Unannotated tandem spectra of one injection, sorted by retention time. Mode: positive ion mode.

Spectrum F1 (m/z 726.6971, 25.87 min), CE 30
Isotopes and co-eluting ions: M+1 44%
mz_array: [102.128, 85.102, 607.622, 57.071]
intensity_array: [1000, 148, 17, 15]

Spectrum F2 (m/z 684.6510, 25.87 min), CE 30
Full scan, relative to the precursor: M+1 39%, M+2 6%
mz_array: [60.082, 59.061, 102.128, 607.624]
intensity_array: [1000, 38, 34, 15]

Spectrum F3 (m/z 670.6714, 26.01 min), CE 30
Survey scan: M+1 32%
mz_array: [88.113, 71.086, 102.128]
intensity_array: [1000, 102, 39]

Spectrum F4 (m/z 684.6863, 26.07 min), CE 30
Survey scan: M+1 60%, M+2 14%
mz_array: [102.128, 60.082, 85.102, 57.071]
intensity_array: [1000, 192, 142, 17]

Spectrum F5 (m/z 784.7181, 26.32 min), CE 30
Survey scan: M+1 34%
mz_array: [102.128, 85.102, 184.074, 57.071]
intensity_array: [1000, 129, 92, 22]

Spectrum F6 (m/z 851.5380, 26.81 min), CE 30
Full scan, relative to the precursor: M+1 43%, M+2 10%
mz_array: [60.082, 59.061]
intensity_array: [1000, 32]

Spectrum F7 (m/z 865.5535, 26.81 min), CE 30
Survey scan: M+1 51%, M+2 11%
mz_array: [74.097, 95.086, 102.128]
intensity_array: [1000, 13, 13]

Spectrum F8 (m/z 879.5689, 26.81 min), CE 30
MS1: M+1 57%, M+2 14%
mz_array: [88.113, 71.086]
intensity_array: [1000, 102]

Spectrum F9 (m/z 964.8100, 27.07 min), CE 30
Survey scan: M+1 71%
mz_array: [102.128, 85.102, 88.113, 74.097]
intensity_array: [1000, 152, 83, 12]

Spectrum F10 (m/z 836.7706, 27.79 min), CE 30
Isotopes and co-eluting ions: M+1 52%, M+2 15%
mz_array: [60.082, 59.061]
intensity_array: [1000, 82]

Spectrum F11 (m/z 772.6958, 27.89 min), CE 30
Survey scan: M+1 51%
mz_array: [102.128, 85.102, 57.071]
intensity_array: [1000, 150, 14]

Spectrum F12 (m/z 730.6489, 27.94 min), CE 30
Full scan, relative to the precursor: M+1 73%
mz_array: [60.082, 59.061]
intensity_array: [1000, 29]

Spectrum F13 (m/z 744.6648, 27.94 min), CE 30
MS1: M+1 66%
mz_array: [74.097, 57.071, 184.073, 102.128]
intensity_array: [1000, 59, 16, 11]

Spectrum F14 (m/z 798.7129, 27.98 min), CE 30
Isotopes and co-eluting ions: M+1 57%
mz_array: [102.128, 85.102, 57.071]
intensity_array: [1000, 150, 16]

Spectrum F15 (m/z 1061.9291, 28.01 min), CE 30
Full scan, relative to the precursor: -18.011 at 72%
mz_array: [102.128, 85.102, 103.132]
intensity_array: [1000, 143, 90]

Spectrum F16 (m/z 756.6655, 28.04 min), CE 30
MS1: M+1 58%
mz_array: [60.082, 59.061]
intensity_array: [1000, 52]

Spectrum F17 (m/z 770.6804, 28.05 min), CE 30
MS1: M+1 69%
mz_array: [74.097, 57.071]
intensity_array: [1000, 53]

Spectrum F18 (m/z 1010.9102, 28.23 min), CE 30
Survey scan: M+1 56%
mz_array: [102.128, 85.102, 74.097]
intensity_array: [1000, 140, 24]

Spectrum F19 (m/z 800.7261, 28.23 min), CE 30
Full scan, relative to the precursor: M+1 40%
mz_array: [102.128, 85.102, 57.071]
intensity_array: [1000, 152, 23]

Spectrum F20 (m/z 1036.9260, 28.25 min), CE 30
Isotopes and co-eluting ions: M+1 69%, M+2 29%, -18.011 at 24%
mz_array: [102.128, 85.102, 74.097, 103.132]
intensity_array: [1000, 138, 15, 11]

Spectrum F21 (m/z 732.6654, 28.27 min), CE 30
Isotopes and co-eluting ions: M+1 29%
mz_array: [60.082, 59.061, 184.074]
intensity_array: [1000, 36, 33]

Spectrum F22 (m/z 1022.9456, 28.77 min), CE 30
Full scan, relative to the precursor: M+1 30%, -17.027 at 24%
mz_array: [102.128, 85.102, 74.097, 88.113]
intensity_array: [1000, 138, 24, 13]

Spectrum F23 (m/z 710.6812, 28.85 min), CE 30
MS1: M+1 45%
mz_array: [60.082, 59.061, 97.256]
intensity_array: [1000, 58, 27]

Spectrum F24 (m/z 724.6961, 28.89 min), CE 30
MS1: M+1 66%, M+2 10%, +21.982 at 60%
mz_array: [74.097, 57.071, 97.257]
intensity_array: [1000, 45, 26]

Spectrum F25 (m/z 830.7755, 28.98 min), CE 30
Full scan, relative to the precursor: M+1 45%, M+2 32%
mz_array: [102.128, 85.102, 97.257, 74.097]
intensity_array: [1000, 139, 20, 18]

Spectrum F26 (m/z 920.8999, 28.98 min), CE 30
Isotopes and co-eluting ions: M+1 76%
mz_array: [102.128, 85.102]
intensity_array: [1000, 124]

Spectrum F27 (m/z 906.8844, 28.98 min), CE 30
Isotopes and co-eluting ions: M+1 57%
mz_array: [88.113, 71.086, 102.128]
intensity_array: [1000, 37, 11]

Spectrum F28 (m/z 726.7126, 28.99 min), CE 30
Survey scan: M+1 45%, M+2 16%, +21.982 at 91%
mz_array: [102.128, 85.102, 74.097, 57.071]
intensity_array: [1000, 134, 23, 13]

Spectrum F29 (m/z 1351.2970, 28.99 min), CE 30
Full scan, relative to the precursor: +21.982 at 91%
mz_array: [102.128, 97.256]
intensity_array: [1000, 23]

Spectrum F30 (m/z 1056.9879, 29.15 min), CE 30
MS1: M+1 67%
mz_array: [102.128, 85.102, 88.113, 74.097]
intensity_array: [1000, 135, 49, 14]

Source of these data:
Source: Homo sapiens
Instrument: Thermo Q Exactive Orbitrap
Preparation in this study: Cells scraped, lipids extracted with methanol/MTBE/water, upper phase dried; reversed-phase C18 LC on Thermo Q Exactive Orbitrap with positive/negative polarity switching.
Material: pancreatic cancer cells
Extract: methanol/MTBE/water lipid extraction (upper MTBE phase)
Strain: MiaPaCa-2
Sample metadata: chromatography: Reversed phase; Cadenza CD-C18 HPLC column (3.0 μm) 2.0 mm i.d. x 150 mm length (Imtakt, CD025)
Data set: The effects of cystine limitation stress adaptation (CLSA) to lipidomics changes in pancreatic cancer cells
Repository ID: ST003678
